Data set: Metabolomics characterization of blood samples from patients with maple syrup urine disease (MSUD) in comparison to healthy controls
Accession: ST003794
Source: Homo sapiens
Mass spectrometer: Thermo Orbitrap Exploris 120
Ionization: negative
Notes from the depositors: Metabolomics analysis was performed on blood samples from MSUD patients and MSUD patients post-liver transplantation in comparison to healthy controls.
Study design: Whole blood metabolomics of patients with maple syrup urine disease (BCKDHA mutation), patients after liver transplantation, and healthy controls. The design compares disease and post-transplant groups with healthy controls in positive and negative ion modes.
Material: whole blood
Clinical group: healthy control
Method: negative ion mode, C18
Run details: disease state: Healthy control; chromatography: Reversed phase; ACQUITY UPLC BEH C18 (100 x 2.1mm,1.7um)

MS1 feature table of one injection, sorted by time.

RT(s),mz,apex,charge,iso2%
164,413.306,1.7e5,1,-
164,435.348,1.3e5,-,-
164,128.960,5.9e4,-,-
164,439.379,5.4e4,-,-
164,397.369,3.1e5,-,-
164,473.327,9.8e4,-,-
164,115.040,6.5e4,-,-
164,932.587,8.7e4,-,-
164,495.369,6.4e4,-,-
165,398.372,9.2e4,-,-
165,734.461,6.9e4,-,-
165,568.399,3.0e5,1,-
165,591.388,1.5e5,-,-
165,769.486,1.2e5,-,-
165,423.384,8.0e4,-,-
165,554.383,5.9e4,-,-
165,369.301,3.1e5,1,-
165,778.559,1.2e5,-,-
165,933.725,6.0e4,-,-
165,478.362,6.5e4,-,-
165,690.604,6.3e4,-,-
165,933.590,6.0e4,-,-
166,397.332,1.7e5,1,-
166,386.328,1.5e5,-,-
166,619.418,1.1e5,-,-
166,94.286,1.1e5,-,-
166,575.468,3.1e5,-,-
166,622.373,2.4e5,1,-
166,634.373,7.5e4,-,-
166,307.264,5.4e4,-,-
166,850.573,3.9e5,-,-
166,838.524,2.8e5,1,-
166,568.495,1.7e5,1,-
166,683.102,6.8e4,-,-
166,870.620,6.0e4,-,-
166,476.347,5.6e4,-,-
166,618.414,3.0e5,-,-
166,415.322,8.6e4,-,-
167,830.519,8.2e5,1,-
167,466.330,7.9e5,1,-
167,549.453,1.3e5,-,-
167,756.482,1.2e5,-,-
167,597.485,8.9e4,-,-
167,114.936,7.2e4,-,-
167,68.002,5.9e4,-,-
167,367.358,4.1e5,1,-
167,580.495,1.1e5,-,-
167,82.028,8.0e4,-,-
167,892.591,7.0e4,-,-
167,66.010,2.4e5,-,-
167,571.469,9.6e4,-,-
168,841.543,2.5e5,-,-
168,615.539,1.9e5,-,-
168,576.472,1.4e5,-,-
168,774.521,1.3e5,-,-
168,393.374,1.1e5,-,-
168,730.467,1.0e5,-,-
168,705.486,1.0e5,-,-
168,833.611,9.1e4,-,-
168,378.242,5.9e4,-,-
168,223.020,5.8e4,-,-
168,105.017,8.0e5,-,-
168,104.021,3.9e5,-,-
168,629.555,3.7e5,1,-
168,343.285,3.7e5,-,-
168,344.285,3.5e5,1,87
168,539.505,3.1e5,1,-
168,493.354,2.9e5,-,-
168,572.372,2.4e5,1,-
168,259.999,2.3e5,-,-
168,71.067,2.2e5,-,-
168,460.224,1.5e5,-,-
168,630.414,1.3e5,-,-
168,893.539,1.2e5,-,-
168,479.338,1.1e5,-,-
168,368.242,8.2e4,-,-
168,284.257,5.5e5,-,-
168,381.241,4.4e5,1,-
168,351.252,4.0e5,-,-
168,832.534,3.1e5,1,-
168,589.518,3.0e5,1,-
168,794.498,2.6e5,-,-
168,594.511,2.6e5,1,-
168,70.816,2.6e5,-,-
168,161.046,1.8e5,-,-
168,729.626,1.8e5,-,-
168,286.272,1.7e5,-,-
168,851.576,1.6e5,-,-
168,748.504,1.5e5,-,-
168,555.442,1.2e5,-,-
168,165.019,1.1e5,-,-
168,529.426,1.1e5,-,-
168,930.569,9.5e4,-,-
168,826.524,9.3e4,-,-
168,851.540,8.9e4,-,-
168,256.240,8.8e4,-,-
168,495.315,8.7e4,-,-
168,782.498,8.5e4,-,-
168,727.456,7.1e4,-,-
168,550.456,6.3e4,-,-
168,840.540,4.8e5,-,-
168,858.549,2.7e5,1,-
168,147.959,2.3e5,-,-
168,128.035,1.9e5,-,-
168,383.190,1.8e5,-,-
168,593.552,1.7e5,-,-
168,459.226,1.5e5,-,-
168,743.598,1.4e5,1,-
168,673.505,1.2e5,-,-
168,706.636,9.7e4,-,-
168,740.488,9.1e4,-,-
168,147.047,7.5e4,-,-
169,834.550,4.0e5,1,-
169,433.332,1.8e5,-,-
169,550.352,1.3e5,-,-
169,853.580,1.3e5,-,-
169,335.296,1.2e5,-,-
169,117.021,1.1e5,-,-
169,87.009,1.1e5,-,-
169,298.283,1.0e5,-,-
169,165.041,1.0e5,-,-
169,93.957,8.7e4,-,-
169,728.560,7.5e4,-,-
169,597.500,7.5e4,-,-
169,211.134,6.7e4,-,-
169,199.170,6.5e4,-,-
169,171.029,6.2e4,-,-
169,872.529,6.1e4,-,-
169,874.581,4.2e5,-,-
169,93.846,1.5e5,-,-
169,293.176,1.3e5,-,-
169,447.271,1.2e5,-,-
169,687.578,1.1e5,-,-
169,803.491,1.1e5,-,-
169,407.301,9.2e4,-,-
169,820.528,8.1e4,-,-
169,494.357,7.6e4,-,-
169,730.628,7.4e4,-,-
169,388.292,6.3e5,-,-
169,866.519,1.8e5,1,-
169,847.581,1.8e5,-,-
169,641.573,1.5e5,-,-
169,173.046,1.1e5,-,-
169,926.610,1.0e5,-,-
169,666.436,1.0e5,-,-
169,402.308,7.6e4,-,-
169,417.322,6.8e5,1,-
169,831.595,5.1e5,-,-
169,778.578,4.7e5,-,-
169,797.517,4.3e5,-,-
169,847.627,4.1e5,-,-
169,872.566,2.9e5,-,-
169,784.513,2.2e5,-,-
169,403.305,2.0e5,-,-
169,795.501,1.3e5,-,-
169,453.395,9.6e4,-,-
169,771.481,8.7e4,-,-
169,852.542,8.1e4,-,-
170,847.554,3.0e5,-,-
170,875.585,2.1e5,-,-
170,794.583,1.1e5,-,-
170,802.524,6.0e4,-,-
170,165.040,5.9e4,-,-
170,818.520,6.6e5,1,-
170,773.516,5.2e5,-,-
170,135.042,2.1e5,-,-
170,911.565,1.3e5,-,-
170,758.497,1.2e5,-,-
170,860.565,1.1e5,-,-
170,815.564,7.1e4,-,-
170,828.541,6.1e4,-,-
170,90.503,5.7e4,-,-
170,747.500,5.5e5,-,-
170,383.317,2.3e5,-,-
170,873.569,1.8e5,-,-
170,610.409,1.0e5,-,-
170,82.028,6.2e4,-,-
170,368.242,6.2e4,-,-
171,718.530,3.9e5,-,-
171,852.576,2.6e5,-,-
171,822.529,1.6e5,-,-
171,269.212,1.5e5,-,-
171,503.411,9.8e4,-,-
171,901.599,7.6e4,-,-
171,227.074,6.0e4,-,-
171,171.139,5.7e4,-,-
171,832.572,5.7e4,-,-
171,771.501,4.8e5,-,-
171,120.032,4.3e5,-,-
171,744.482,3.2e5,1,-
171,832.603,1.6e5,-,-
171,79.614,1.3e5,-,-
171,157.087,8.0e4,-,-
171,495.369,7.4e4,-,-
171,311.296,6.4e5,1,-
171,859.554,1.1e5,-,-
171,286.274,9.7e4,-,-
171,852.612,7.8e4,-,-
171,68.996,5.5e4,-,-
171,846.550,6.5e5,-,-
171,325.311,1.9e5,-,-
171,165.041,1.0e5,-,-
171,785.517,9.1e4,-,-
172,714.472,1.3e5,-,-
172,248.080,9.8e4,-,-
172,507.372,8.9e4,-,-
172,845.675,7.3e4,-,-
172,541.303,6.8e4,-,-
172,236.977,6.0e4,-,-
172,135.895,6.0e4,-,-
172,887.556,6.0e5,-,-
172,867.595,5.7e5,-,-
172,202.038,1.8e5,-,-
172,443.248,6.7e4,-,-
172,90.028,5.7e4,-,-
172,519.348,5.8e5,-,-
172,105.017,5.6e5,-,-
172,411.384,3.5e5,1,-
172,93.398,2.3e5,-,-
172,912.568,7.1e4,-,-
172,326.315,6.3e4,-,-
172,115.076,5.6e4,-,-
172,730.503,1.7e5,-,-
172,505.333,1.6e5,1,-
172,98.395,1.0e5,-,-
172,775.551,8.2e4,-,-
173,415.322,5.2e5,1,-
173,211.134,6.5e4,-,-
173,98.507,5.7e4,-,-
173,520.351,2.4e5,-,-
173,561.380,1.8e5,-,-
173,844.563,9.3e4,-,-
173,509.331,8.9e4,-,-
173,770.570,8.3e4,-,-
173,407.310,7.5e4,-,-
173,735.566,7.4e4,-,-
173,133.031,6.6e4,-,-
173,239.067,6.5e4,-,-
173,697.481,3.3e5,1,-
173,922.579,1.3e5,1,-
173,93.509,9.8e4,-,-
173,658.446,8.2e4,-,-
173,255.224,8.1e4,-,-
173,157.123,7.9e4,-,-
174,707.594,7.5e4,-,-
174,918.606,6.9e4,-,-
174,843.556,2.7e5,-,-
174,917.540,1.5e5,1,-
174,476.346,1.0e5,-,-
174,562.383,6.0e4,-,-
174,790.538,3.6e5,-,-
174,411.348,8.6e4,-,-
174,387.327,7.5e4,-,-
174,557.458,5.0e5,1,-
174,687.461,1.8e5,1,-
174,115.021,1.1e5,-,-
174,815.564,6.3e4,-,-
175,842.555,5.2e5,-,-
175,816.504,2.1e5,1,-
175,840.505,1.9e5,-,-
175,733.550,1.3e5,-,-
175,916.592,1.1e5,1,-
175,280.236,5.6e4,-,-
175,423.384,1.1e5,-,-
175,732.490,8.6e4,-,-
175,381.374,1.2e5,-,-
175,596.546,1.2e5,-,-
175,731.506,9.8e4,-,-
175,446.331,9.2e4,-,-
175,683.101,7.2e4,-,-
175,535.360,5.9e4,-,-
175,173.118,5.7e4,-,-
175,747.566,5.4e5,1,-
175,869.537,1.1e5,-,-
175,867.659,6.5e4,-,-
176,406.308,4.9e5,-,-
176,731.487,1.7e5,-,-
176,78.919,7.4e5,-,-
176,595.542,2.6e5,-,-
176,791.542,2.2e5,-,-
176,534.357,1.5e5,-,-
176,681.454,6.8e4,-,-
176,84.948,3.1e5,-,-
176,868.535,1.8e5,-,-
176,165.041,1.1e5,-,-
176,846.527,1.0e5,1,-
176,82.946,9.2e4,-,-
176,482.255,7.1e4,-,-
176,854.555,5.4e4,-,-
176,223.028,1.0e5,-,-
176,920.631,7.3e4,-,-
176,461.327,6.4e4,-,-
176,433.369,5.6e4,-,-
176,82.028,5.5e4,-,-
177,475.343,3.2e5,-,-
177,680.451,1.2e5,-,-
177,85.059,1.2e5,-,-
177,749.572,7.0e4,-,-
177,707.502,5.9e4,-,-
177,297.280,6.0e5,1,-
177,777.564,2.3e5,-,-
177,820.511,2.0e5,1,-
177,841.508,1.2e5,-,-
177,581.527,9.8e4,-,-
177,658.490,6.0e4,-,-
178,90.059,3.6e5,-,-
178,323.296,8.7e4,-,-
178,747.498,6.8e4,-,-
178,734.553,5.8e4,-,-
178,134.895,7.6e5,-,-
178,82.057,4.3e5,-,-
178,776.561,4.0e5,-,-
178,437.364,1.3e5,-,-
178,801.504,8.9e4,-,-
178,492.346,8.2e4,-,-
178,762.529,1.3e5,-,-
178,255.230,1.2e5,-,-
178,93.061,1.1e5,-,-
178,604.398,5.5e4,-,-
179,82.168,1.6e5,-,-
179,492.362,8.7e4,-,-
179,508.349,8.5e4,-,-
179,87.617,7.5e4,-,-
179,784.477,6.7e4,-,-
179,577.415,5.8e4,-,-
179,90.171,4.5e5,-,-
179,93.021,3.2e5,-,-
179,744.556,2.8e5,-,-
179,551.468,8.8e4,-,-
179,578.383,8.2e4,-,-
179,728.487,6.6e4,-,-
179,779.507,5.5e4,-,-
179,709.610,5.5e4,-,-
179,78.919,7.5e5,-,-
179,92.950,2.5e5,-,-
179,598.517,9.1e4,-,-
179,204.942,8.2e4,-,-
179,763.533,6.2e4,-,-
179,112.052,5.6e4,-,-
179,755.486,7.4e4,-,-
179,221.958,7.0e4,-,-
179,787.533,5.6e4,-,-
179,675.187,5.3e4,-,-
180,105.017,2.9e5,-,-
180,620.453,1.5e5,-,-
180,872.629,1.0e5,-,-
180,551.356,7.2e4,-,-
180,504.374,6.6e4,-,-
180,299.259,5.8e4,-,-
180,844.531,2.6e5,1,-
180,685.445,1.1e5,-,-
180,858.525,8.6e4,-,-
180,135.895,1.2e5,-,-
180,552.352,1.1e5,-,-
180,578.487,8.0e4,-,-
180,200.859,5.7e4,-,-
181,161.914,1.9e5,-,-
181,857.611,1.0e5,-,-
181,130.087,5.9e4,-,-
181,841.644,5.5e4,-,-
181,870.623,6.1e5,1,-
181,878.604,1.4e5,-,-
181,848.485,1.2e5,-,-
181,927.471,1.1e5,-,-
181,844.569,7.9e4,-,-
181,621.457,7.8e4,-,-
181,132.900,7.3e4,-,-
181,651.521,7.0e4,-,-
182,811.513,2.8e5,-,-
182,479.374,1.3e5,1,-
182,838.433,6.5e4,-,-
182,116.921,6.3e4,-,-
182,327.180,1.2e5,-,-
182,863.585,9.6e4,-,-
182,202.634,8.9e4,-,-
182,854.498,8.5e4,1,-
182,640.480,7.8e4,-,-
182,515.390,7.7e4,-,-
182,185.118,5.5e4,-,-
182,90.171,7.7e5,-,-
182,832.511,5.6e5,1,-
182,136.892,2.9e5,-,-
182,577.484,1.8e5,-,-
182,90.282,1.4e5,-,-
182,83.394,1.4e5,-,-
182,341.196,1.1e5,-,-
182,811.482,1.1e5,-,-
182,459.348,9.3e4,-,-
182,417.211,8.6e4,-,-
182,327.191,7.0e4,-,-
182,851.527,6.7e4,-,-
182,759.501,6.6e4,-,-
182,461.334,6.4e4,-,-
182,638.464,5.6e4,-,-
182,102.932,1.9e5,-,-
182,910.454,1.4e5,1,-
182,858.587,1.4e5,1,-
182,550.336,1.0e5,-,-
182,857.575,8.9e4,-,-
183,818.555,1.8e5,-,-
